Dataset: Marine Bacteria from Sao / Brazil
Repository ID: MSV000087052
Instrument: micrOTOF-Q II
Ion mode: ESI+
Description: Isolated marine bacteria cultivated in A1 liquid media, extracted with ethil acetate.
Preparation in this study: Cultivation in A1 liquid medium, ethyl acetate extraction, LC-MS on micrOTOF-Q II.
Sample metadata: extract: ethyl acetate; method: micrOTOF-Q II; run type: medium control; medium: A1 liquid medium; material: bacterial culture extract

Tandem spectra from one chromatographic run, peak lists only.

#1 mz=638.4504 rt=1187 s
288.250 [16]
291.185 [6]
297.248 [6]
309.202 [9]
310.229 [12]
326.218 [5]
335.224 [7]
337.237 [9]
349.206 [16]
351.205 [100]
352.208 [29]
353.209 [33]
355.215 [5]
636.352 [5]

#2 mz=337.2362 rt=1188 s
130.063 [1]
142.075 [1]
266.197 [1]
276.201 [1]
292.201 [1]
301.163 [1]
318.213 [1]
319.219 [3]
320.262 [2]
331.210 [1]
332.219 [1]
335.219 [18]
335.345 [2]
337.235 [100]

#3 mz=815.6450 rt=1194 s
266.127 [15]
351.300 [11]
352.306 [10]
357.274 [16]
369.313 [83]
370.317 [51]
371.325 [9]
387.324 [100]
388.326 [76]
389.334 [8]
405.335 [12]
406.334 [7]
425.215 [32]
426.237 [7]

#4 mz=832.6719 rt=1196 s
351.295 [12]
352.317 [8]
369.318 [60]
370.318 [57]
371.321 [7]
387.325 [50]
388.328 [31]
389.336 [8]
405.331 [13]
406.341 [6]
440.371 [100]
441.371 [73]
442.379 [16]
816.632 [7]

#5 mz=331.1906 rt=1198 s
91.051 [10]
95.081 [12]
105.065 [20]
107.082 [19]
109.104 [12]
277.212 [50]
278.218 [12]
293.212 [6]
294.216 [35]
295.220 [34]
311.201 [10]
313.218 [19]
314.215 [7]
331.188 [100]

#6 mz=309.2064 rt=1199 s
91.051 [11]
93.063 [6]
95.046 [11]
99.046 [4]
105.067 [8]
107.044 [6]
111.042 [8]
115.062 [5]
263.193 [4]
273.196 [5]
275.203 [29]
291.193 [45]
292.197 [7]
293.209 [100]

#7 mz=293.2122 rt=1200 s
91.050 [39]
93.065 [18]
95.046 [95]
105.061 [37]
107.044 [12]
109.075 [13]
117.064 [18]
132.076 [12]
257.184 [19]
275.204 [100]
276.207 [17]
277.215 [24]
291.142 [15]
291.249 [13]

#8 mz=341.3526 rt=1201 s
95.082 [3]
261.212 [3]
277.144 [3]
282.268 [5]
291.197 [3]
293.209 [8]
296.293 [65]
297.293 [19]
307.177 [3]
325.166 [3]
339.268 [3]
341.351 [100]

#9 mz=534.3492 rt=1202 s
337.248 [12]
365.320 [16]
383.330 [46]
384.334 [18]
401.341 [62]
402.350 [11]
454.386 [13]
463.286 [100]
464.291 [34]
465.303 [12]
481.294 [75]
482.307 [20]
501.347 [8]
532.335 [16]

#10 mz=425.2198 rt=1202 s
262.134 [8]
266.128 [29]
280.145 [100]
281.145 [18]
294.118 [15]
308.142 [10]
333.239 [7]
343.219 [7]
353.255 [7]
355.275 [11]
371.242 [7]
408.209 [9]
409.219 [8]
423.295 [12]

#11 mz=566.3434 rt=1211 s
118.063 [3]
132.077 [3]
299.161 [3]
325.169 [2]
335.230 [2]
357.264 [2]
375.185 [3]
382.123 [2]
437.193 [12]
438.195 [6]
439.188 [4]
508.208 [4]
564.288 [6]
566.338 [100]

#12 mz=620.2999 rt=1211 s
119.087 [8]
307.187 [13]
310.234 [55]
311.165 [10]
312.115 [13]
331.193 [11]
335.216 [100]
336.217 [15]
337.231 [9]
345.153 [8]
369.240 [9]
423.277 [13]
617.375 [14]
618.402 [11]
